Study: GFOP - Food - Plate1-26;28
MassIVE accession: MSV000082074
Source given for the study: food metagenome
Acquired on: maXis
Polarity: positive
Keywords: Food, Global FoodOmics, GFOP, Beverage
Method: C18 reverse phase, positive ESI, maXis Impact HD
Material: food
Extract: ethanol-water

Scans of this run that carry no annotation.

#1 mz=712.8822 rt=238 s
-----
249.155:999
582.324:991
136.073:950
405.205:707
258.102:628
695.405:602
341.175:511
277.148:503
292.123:462
534.245:445
169.130:421
583.324:354
712.884:349
230.108:341
-----

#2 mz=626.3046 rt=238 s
-----
364.179:999
217.128:825
245.123:610
267.128:331
136.072:323
235.138:257
365.182:217
346.169:215
623.018:176
263.133:169
218.131:124
120.078:117
249.117:101
246.126:94
-----

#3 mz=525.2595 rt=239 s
-----
263.133:999
136.072:397
264.136:183
235.139:144
70.065:90
137.076:37
426.193:34
166.082:25
236.142:23
217.129:20
-----

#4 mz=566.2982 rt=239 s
-----
169.130:999
338.127:490
525.303:313
409.200:271
437.193:254
197.124:222
446.264:133
155.077:119
170.133:101
329.185:100
241.076:93
70.064:86
339.131:85
526.308:85
-----

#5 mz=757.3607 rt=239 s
-----
334.169:999
414.204:633
315.138:538
249.154:500
277.148:493
136.072:463
469.234:438
757.363:417
230.108:353
261.139:323
527.286:321
497.228:285
335.172:196
221.087:178
-----

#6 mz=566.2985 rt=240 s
-----
169.129:999
338.127:423
243.128:309
525.301:259
197.124:236
409.199:231
437.194:195
155.078:157
70.065:122
356.210:121
215.134:113
170.132:111
446.264:111
312.159:109
-----

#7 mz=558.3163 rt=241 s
-----
360.184:999
263.133:825
361.187:253
264.136:134
171.145:59
199.139:49
195.109:44
126.052:42
70.065:40
362.189:27
167.114:20
-----

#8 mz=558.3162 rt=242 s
-----
360.184:999
263.133:894
361.186:240
264.136:141
171.145:68
199.139:53
70.065:51
126.052:46
195.108:42
362.189:30
-----

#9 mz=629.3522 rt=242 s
-----
245.123:999
217.128:871
360.183:843
199.140:382
263.133:339
431.220:303
169.093:291
316.158:264
171.145:208
361.187:195
270.175:181
246.126:176
218.132:139
116.068:137
-----

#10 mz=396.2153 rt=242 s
-----
322.179:999
305.154:775
288.196:694
175.115:628
253.160:580
294.139:573
84.043:523
181.056:519
86.095:453
183.109:442
200.135:427
112.084:338
120.078:337
185.098:325
-----

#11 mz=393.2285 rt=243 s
-----
239.145:999
229.149:838
322.179:713
305.154:583
253.160:570
288.198:570
183.109:528
70.065:516
181.058:508
175.115:477
120.078:471
86.094:460
294.138:424
185.100:411
-----

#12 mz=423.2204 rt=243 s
-----
116.068:999
120.078:943
228.129:562
86.095:455
229.088:440
359.195:283
342.170:281
212.063:256
357.144:255
325.141:227
243.103:213
132.074:207
246.114:171
184.068:167
-----

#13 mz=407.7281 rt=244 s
-----
86.095:999
185.161:800
136.072:616
244.087:571
213.155:527
228.129:407
216.093:403
226.077:386
173.123:306
358.124:291
132.098:249
357.171:233
227.061:198
327.192:193
-----

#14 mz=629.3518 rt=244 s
-----
245.122:999
360.183:824
217.128:788
263.132:650
199.140:421
431.220:328
169.093:305
316.158:292
171.145:246
361.187:194
270.175:186
120.078:144
246.126:141
116.068:135
-----

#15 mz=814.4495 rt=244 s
-----
814.449:999
244.087:819
683.358:762
442.188:731
358.129:672
570.276:599
327.195:569
471.211:497
456.234:424
341.174:399
261.118:396
213.155:361
357.169:358
684.357:353
-----

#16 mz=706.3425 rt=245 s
-----
706.342:999
342.177:537
339.195:514
470.233:484
229.095:355
541.266:304
411.249:290
347.163:274
166.082:264
201.101:250
183.144:248
365.174:243
410.231:205
575.305:190
-----

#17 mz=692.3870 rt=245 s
-----
213.118:999
199.176:852
136.072:824
227.170:634
292.123:513
428.251:392
181.093:309
421.165:290
199.140:227
86.095:213
541.334:197
258.100:185
579.306:170
692.386:161
-----

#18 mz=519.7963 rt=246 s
-----
185.160:999
263.130:618
155.079:601
116.068:524
226.152:505
169.130:423
136.070:422
86.095:402
129.098:378
120.079:339
70.064:317
213.154:291
410.241:284
217.126:266
-----

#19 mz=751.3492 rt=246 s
-----
489.224:999
751.348:944
263.132:844
326.161:615
261.117:610
360.184:367
490.227:313
229.150:263
233.123:261
264.135:204
197.122:198
169.130:184
136.074:170
374.161:167
-----

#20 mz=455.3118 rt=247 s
-----
229.149:999
230.152:139
86.095:130
199.176:122
70.064:90
183.145:38
227.170:25
342.230:23
-----

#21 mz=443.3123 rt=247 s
-----
185.160:999
213.154:653
231.164:251
86.095:211
72.080:129
136.071:98
214.158:98
186.163:96
173.124:95
120.077:57
132.099:53
201.120:42
245.179:31
312.221:23
-----

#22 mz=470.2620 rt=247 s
-----
229.148:999
217.128:310
211.139:197
70.064:152
183.145:141
86.093:121
230.151:120
155.076:112
200.134:105
467.261:97
245.123:82
129.100:77
120.080:74
342.198:59
-----

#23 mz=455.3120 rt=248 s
-----
229.149:999
86.095:151
230.152:134
199.175:114
70.064:102
183.145:39
227.170:25
342.231:21
-----

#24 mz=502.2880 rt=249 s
-----
251.144:999
223.150:946
461.277:872
211.139:824
183.145:584
216.092:544
110.069:490
217.077:430
462.279:316
421.271:269
308.190:267
178.129:204
106.047:164
310.207:142
-----

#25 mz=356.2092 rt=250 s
-----
86.095:999
197.123:945
132.098:419
84.043:264
141.062:89
198.124:78
129.062:77
245.180:66
152.102:49
87.097:46
169.129:45
113.068:42
225.116:25
133.103:24
-----

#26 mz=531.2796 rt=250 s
-----
245.107:999
229.148:339
259.148:126
70.064:125
474.305:124
155.077:123
217.128:107
246.111:103
386.208:101
485.273:98
502.303:94
375.244:90
403.235:86
287.142:80
-----

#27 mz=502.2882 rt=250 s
-----
251.144:999
461.273:972
223.150:863
211.138:778
183.145:696
216.092:498
110.070:432
217.075:418
308.188:388
421.267:327
462.279:318
178.130:246
70.064:240
245.106:225
-----

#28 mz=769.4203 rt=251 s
-----
582.322:999
227.170:981
136.072:946
769.421:864
292.122:848
199.175:816
421.162:539
695.402:522
647.324:486
583.324:350
258.102:318
181.092:317
525.302:302
390.230:291
-----

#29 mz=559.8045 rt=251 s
-----
263.132:999
536.273:268
226.149:264
120.078:247
173.124:187
129.099:167
373.213:153
326.163:134
217.128:133
264.136:126
389.209:113
70.064:113
166.082:98
169.130:95
-----

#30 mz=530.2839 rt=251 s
-----
229.149:999
155.077:461
127.083:297
230.152:138
284.132:72
120.078:61
302.142:59
70.064:56
156.081:40
376.213:37
274.148:34
217.128:34
183.144:33
530.284:27
-----

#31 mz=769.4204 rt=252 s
-----
136.072:999
582.321:981
227.170:940
292.122:815
199.175:786
769.422:690
421.162:488
695.404:443
647.323:420
181.093:292
525.301:289
583.325:277
390.228:272
258.102:261
-----

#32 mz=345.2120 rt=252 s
-----
110.068:999
223.150:843
251.144:655
178.129:397
229.149:166
70.064:145
166.056:116
116.067:101
252.147:95
138.063:91
224.152:85
234.118:82
206.124:70
183.144:68
-----

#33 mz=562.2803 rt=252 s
-----
263.132:999
226.148:283
120.078:276
536.274:216
217.128:166
70.064:143
373.214:140
264.135:137
129.098:126
326.162:108
229.148:106
245.121:99
213.117:97
169.129:96
-----

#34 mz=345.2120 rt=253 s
-----
110.068:999
223.149:733
251.144:622
178.129:404
70.064:178
166.057:138
229.148:135
234.118:119
116.068:110
224.152:93
138.062:91
252.146:73
86.095:72
183.144:68
-----

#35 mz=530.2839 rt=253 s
-----
229.148:999
155.077:493
127.083:295
230.150:120
284.132:74
120.078:69
70.064:61
302.143:53
183.145:42
156.079:41
217.127:41
376.212:33
530.285:29
128.086:25
-----

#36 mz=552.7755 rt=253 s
-----
230.107:999
136.072:291
217.128:188
213.081:172
245.122:162
235.138:158
403.188:145
346.167:142
231.110:124
183.145:108
133.057:86
500.236:83
70.065:79
263.132:72
-----

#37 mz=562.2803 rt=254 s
-----
230.107:999
136.072:829
263.132:733
235.137:436
217.127:351
120.078:303
432.704:292
245.121:223
536.272:203
70.064:193
213.082:170
226.149:164
264.134:156
129.098:146
-----

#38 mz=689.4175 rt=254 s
-----
229.148:999
213.118:785
251.143:598
689.417:447
223.149:335
439.279:282
364.225:176
461.277:152
201.119:141
211.138:140
110.069:127
230.152:119
199.139:95
252.147:88
-----

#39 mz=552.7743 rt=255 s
-----
230.107:999
136.072:312
217.127:195
213.080:166
235.137:158
245.121:154
403.187:139
231.109:118
183.144:113
346.167:113
70.064:104
263.132:77
133.057:76
500.237:75
-----

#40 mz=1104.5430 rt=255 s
-----
1104.543:999
842.418:439
230.107:388
875.443:346
613.318:275
843.420:199
497.258:199
598.304:195
876.446:167
440.238:122
585.324:98
614.320:96
346.167:90
599.306:62
-----

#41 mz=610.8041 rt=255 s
-----
263.132:999
217.127:631
226.148:410
245.121:218
389.207:181
264.135:179
326.162:177
515.215:165
70.064:164
129.098:125
166.082:125
120.077:115
169.129:113
218.130:96
-----

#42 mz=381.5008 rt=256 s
-----
136.071:999
374.170:439
290.124:284
371.655:254
374.667:225
312.139:217
365.165:130
352.653:125
252.112:117
72.080:115
281.121:110
137.074:108
326.142:108
318.129:104
-----

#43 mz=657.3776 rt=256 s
-----
360.181:999
263.131:406
361.184:260
199.138:148
171.144:72
264.134:69
459.247:52
197.122:44
298.203:32
362.186:28
195.107:27
657.377:27
395.253:27
169.128:25
-----

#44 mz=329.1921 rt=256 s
-----
171.144:999
199.138:918
263.130:384
120.077:303
70.064:230
72.080:200
169.129:172
197.122:140
298.204:110
172.147:99
280.193:95
200.141:89
166.081:58
264.134:52
-----

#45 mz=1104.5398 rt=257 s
-----
1104.539:999
842.416:446
230.106:391
875.440:351
613.316:289
497.257:213
598.302:207
843.419:202
876.444:171
440.237:123
614.319:100
585.322:97
346.166:95
599.305:64
-----

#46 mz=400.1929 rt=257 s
-----
120.077:999
136.071:842
233.157:717
233.121:652
279.126:447
70.064:378
261.151:323
261.115:215
165.049:189
217.126:160
86.093:146
182.075:127
123.042:123
121.078:116
-----

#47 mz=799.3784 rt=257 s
-----
279.125:999
539.234:256
233.121:221
261.116:180
280.128:167
261.152:131
358.202:114
540.237:82
233.157:69
442.184:67
521.261:55
799.380:53
493.266:38
234.124:35
-----

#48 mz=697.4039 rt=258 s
-----
356.182:999
243.101:713
469.263:462
229.148:310
339.157:212
338.172:201
357.185:199
311.162:190
697.404:158
328.188:129
451.253:125
470.266:122
225.091:119
226.076:119
-----

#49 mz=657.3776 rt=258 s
-----
360.181:999
263.131:380
361.184:233
199.138:131
171.144:65
264.134:64
459.247:47
197.122:40
298.203:27
362.186:26
195.107:25
395.254:24
169.128:22
657.377:22
-----

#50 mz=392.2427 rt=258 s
-----
120.077:999
233.158:218
86.094:153
121.080:89
245.178:55
234.161:30
132.098:24
261.152:23
103.051:21
-----

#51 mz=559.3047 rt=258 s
-----
185.159:999
244.085:399
86.094:361
213.153:304
358.124:242
435.258:234
322.177:209
228.127:198
305.152:157
548.339:154
216.091:153
72.080:134
200.133:127
357.166:111
-----

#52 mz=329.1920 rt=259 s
-----
171.144:999
199.137:828
120.077:352
263.131:350
70.064:282
72.080:235
169.128:138
197.123:131
172.147:123
280.193:88
200.140:71
298.203:67
166.082:46
296.189:45
-----

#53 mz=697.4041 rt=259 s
-----
356.182:999
243.101:809
469.263:391
229.148:334
338.172:222
339.157:218
311.162:208
357.185:194
225.091:135
226.075:133
328.189:132
451.253:123
697.404:113
470.266:104
-----

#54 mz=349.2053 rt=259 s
-----
243.101:999
198.082:883
181.055:739
226.076:608
225.090:546
86.094:328
229.148:274
197.098:238
70.064:207
101.068:180
215.108:174
311.163:170
209.050:167
84.042:154
-----

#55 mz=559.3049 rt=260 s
-----
229.148:999
187.138:519
215.132:311
185.160:302
230.151:139
86.095:123
245.106:117
244.085:110
213.153:93
342.227:81
188.142:77
230.107:68
358.127:67
228.127:65
-----

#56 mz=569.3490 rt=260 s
-----
200.133:999
229.147:864
228.127:609
341.208:172
230.150:118
342.226:114
201.136:110
183.107:72
155.113:64
86.094:46
141.098:34
282.173:32
323.198:27
211.137:26
-----

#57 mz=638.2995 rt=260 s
-----
227.096:999
374.160:901
638.300:592
245.121:533
326.162:470
217.126:407
491.236:369
473.225:350
199.102:294
445.232:235
120.077:233
375.163:199
186.082:173
265.147:171
-----

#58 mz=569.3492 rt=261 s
-----
200.133:999
229.147:828
228.127:551
341.208:150
201.136:112
230.150:106
342.226:95
183.107:83
155.113:73
86.094:58
141.098:40
282.173:35
70.064:33
183.144:26
-----

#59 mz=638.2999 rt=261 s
-----
227.095:999
374.160:873
638.299:559
245.121:542
326.161:475
217.127:430
473.226:373
491.236:368
199.102:277
120.077:233
445.231:202
375.164:200
265.146:156
201.117:153
-----

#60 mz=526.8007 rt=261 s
-----
229.148:999
230.151:132
86.095:124
185.124:93
157.128:91
70.064:89
155.077:85
441.749:76
183.143:68
240.150:62
169.126:58
313.680:54
523.318:53
127.082:53
-----

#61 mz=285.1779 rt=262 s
-----
200.133:999
86.094:396
155.113:387
141.097:345
183.108:270
228.128:223
166.080:187
70.064:142
279.162:123
229.150:107
201.135:101
98.020:77
110.020:66
236.167:51
-----

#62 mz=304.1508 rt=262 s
-----
284.084:999
171.004:610
189.013:530
86.095:456
152.991:365
247.121:341
256.122:308
127.999:306
146.008:296
257.070:255
302.098:221
285.102:216
233.075:210
186.079:201
-----

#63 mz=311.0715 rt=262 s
-----
156.072:999
156.006:426
108.041:351
311.072:222
92.047:176
245.096:132
154.057:128
173.053:98
155.064:82
218.016:77
230.073:61
157.074:60
127.045:40
141.048:36
-----

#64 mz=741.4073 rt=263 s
-----
302.141:999
213.153:328
303.144:188
185.159:172
416.181:154
440.272:148
741.408:120
326.235:118
228.127:110
382.128:76
205.091:58
200.133:57
327.193:50
399.155:49
-----

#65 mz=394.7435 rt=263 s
-----
251.142:999
223.148:972
110.068:850
183.143:292
211.136:202
178.128:170
224.151:146
348.192:130
252.147:119
120.078:110
70.065:100
206.121:100
86.094:74
330.189:70
-----

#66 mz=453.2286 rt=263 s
-----
245.106:999
120.077:856
219.142:657
247.136:467
217.128:276
346.203:253
246.110:179
70.065:149
220.147:127
169.091:123
248.139:114
141.097:105
171.106:93
417.233:83
-----

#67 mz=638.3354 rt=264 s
-----
263.131:999
136.071:250
426.189:224
185.159:209
213.153:203
264.134:172
427.193:60
261.115:58
233.121:52
70.064:42
376.211:27
214.156:25
186.162:24
86.094:23
-----

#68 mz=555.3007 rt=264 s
-----
233.157:999
120.077:646
261.151:634
295.156:360
86.094:248
234.160:175
182.075:161
262.154:109
199.174:104
121.080:65
227.168:64
296.160:64
136.071:62
374.232:55
-----

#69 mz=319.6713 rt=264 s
-----
136.071:999
120.076:659
185.159:563
86.094:259
213.153:173
70.064:131
137.074:95
119.044:73
121.079:60
263.129:55
183.143:50
72.079:50
166.080:48
186.163:47
-----

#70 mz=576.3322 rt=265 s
-----
229.147:999
185.159:588
213.153:185
230.151:142
86.094:129
155.076:126
410.238:92
186.162:80
70.064:69
441.750:65
470.259:59
393.214:57
270.172:54
342.193:49
-----

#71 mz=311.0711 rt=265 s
-----
156.071:999
156.006:548
108.041:332
311.071:226
92.047:170
154.058:134
245.094:129
173.055:101
218.018:89
157.074:81
230.071:62
127.047:60
109.041:51
110.061:48
-----

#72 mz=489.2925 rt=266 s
-----
183.143:999
217.127:510
245.121:480
120.077:453
211.137:414
342.228:412
245.178:191
489.292:177
70.064:152
184.146:126
86.094:111
343.231:93
246.123:92
358.202:87
-----

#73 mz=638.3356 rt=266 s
-----
263.131:999
136.071:244
185.159:213
426.190:209
213.153:208
264.134:162
261.115:64
233.121:63
279.125:61
427.193:50
70.064:38
214.157:27
86.094:25
186.162:25
-----

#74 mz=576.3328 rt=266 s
-----
229.148:999
185.159:540
213.153:191
86.094:145
230.150:132
155.076:123
410.239:99
70.064:78
186.162:75
72.079:74
342.195:60
393.212:56
127.083:53
441.750:52
-----

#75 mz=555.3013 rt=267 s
-----
233.158:999
120.077:931
261.153:566
86.095:501
229.150:363
295.155:280
199.174:210
230.106:210
136.069:190
183.143:181
211.140:180
227.167:179
182.076:154
234.160:138
-----

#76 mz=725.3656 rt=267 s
-----
263.131:999
201.117:592
300.183:578
426.190:246
173.123:176
264.134:167
463.242:100
136.071:93
301.186:92
427.193:71
202.120:60
255.163:46
261.115:45
235.137:44
-----

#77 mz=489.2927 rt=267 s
-----
183.144:999
217.127:515
245.121:500
120.077:470
342.228:429
211.138:424
245.179:198
489.292:180
86.094:135
184.147:132
70.064:117
343.231:96
246.125:87
218.130:85
-----

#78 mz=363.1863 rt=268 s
-----
173.123:999
201.117:463
136.071:445
120.077:311
263.131:136
70.064:107
86.094:104
174.126:78
300.184:65
202.119:59
166.082:55
72.080:53
119.046:45
137.074:40
-----

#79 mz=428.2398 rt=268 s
-----
298.168:999
397.234:753
199.102:574
263.132:558
197.121:469
171.108:384
169.128:365
296.189:318
70.064:247
280.158:243
120.078:232
398.236:206
299.170:183
369.238:183
-----

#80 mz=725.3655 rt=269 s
-----
263.131:999
201.117:654
300.182:542
426.190:210
173.123:181
264.134:165
136.071:112
301.186:87
463.242:78
202.121:66
427.191:60
261.115:57
233.121:47
235.136:44
-----

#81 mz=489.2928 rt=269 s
-----
116.067:999
183.143:868
120.077:740
217.127:567
231.106:513
86.094:457
245.121:446
211.138:438
342.229:390
70.064:199
245.178:187
229.148:153
184.147:139
489.291:132
-----

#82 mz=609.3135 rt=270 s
-----
230.106:999
185.159:148
213.154:141
136.071:139
213.080:136
245.119:114
217.128:111
585.321:108
231.108:108
346.165:97
403.182:85
183.143:75
133.058:65
328.155:64
-----

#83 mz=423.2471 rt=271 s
-----
211.137:999
183.143:961
136.072:899
339.193:764
86.094:338
324.220:227
132.098:224
306.208:224
242.143:192
184.147:172
340.195:172
341.245:171
247.099:151
264.128:133
-----

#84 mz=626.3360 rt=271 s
-----
219.105:999
623.014:587
332.186:580
191.112:480
169.128:344
197.121:214
120.077:182
199.175:180
295.156:173
624.013:152
86.094:152
229.147:149
333.190:136
220.108:131
-----

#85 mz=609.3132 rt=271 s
-----
230.105:999
217.126:260
183.143:246
185.159:224
229.148:183
245.108:158
231.109:149
86.094:127
136.071:126
473.264:116
213.153:116
213.079:112
403.182:110
585.315:110
-----

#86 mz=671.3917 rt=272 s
-----
473.261:999
474.264:295
376.211:199
245.121:90
279.162:75
217.127:66
360.181:56
377.215:51
475.267:46
342.171:42
120.076:39
195.106:37
199.138:32
171.144:31
-----

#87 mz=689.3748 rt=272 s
-----
229.147:999
213.116:594
169.128:519
209.085:288
280.157:249
199.101:228
197.122:226
689.376:207
437.190:202
338.123:191
227.095:183
181.092:170
393.236:165
409.194:158
-----

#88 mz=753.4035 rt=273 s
-----
360.181:999
229.146:988
169.128:760
197.122:687
230.106:579
624.857:557
258.099:514
625.359:455
753.403:352
240.091:344
744.399:331
212.096:312
744.896:297
745.403:281
-----

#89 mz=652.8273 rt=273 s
-----
230.106:999
201.117:333
173.122:225
300.182:212
231.109:135
213.080:110
585.321:102
245.118:96
613.312:91
217.127:86
346.167:73
183.144:66
341.207:63
136.070:61
-----

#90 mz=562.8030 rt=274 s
-----
245.106:999
199.137:426
171.144:394
342.170:304
455.251:278
120.077:158
217.127:140
427.257:140
246.109:127
472.277:96
555.310:92
195.106:91
358.201:90
343.173:78
-----

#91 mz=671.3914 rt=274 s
-----
473.261:999
474.264:280
376.211:191
245.121:83
217.126:75
360.180:60
279.161:58
475.271:45
120.076:43
377.215:42
342.170:34
263.131:34
195.107:33
199.137:31
-----
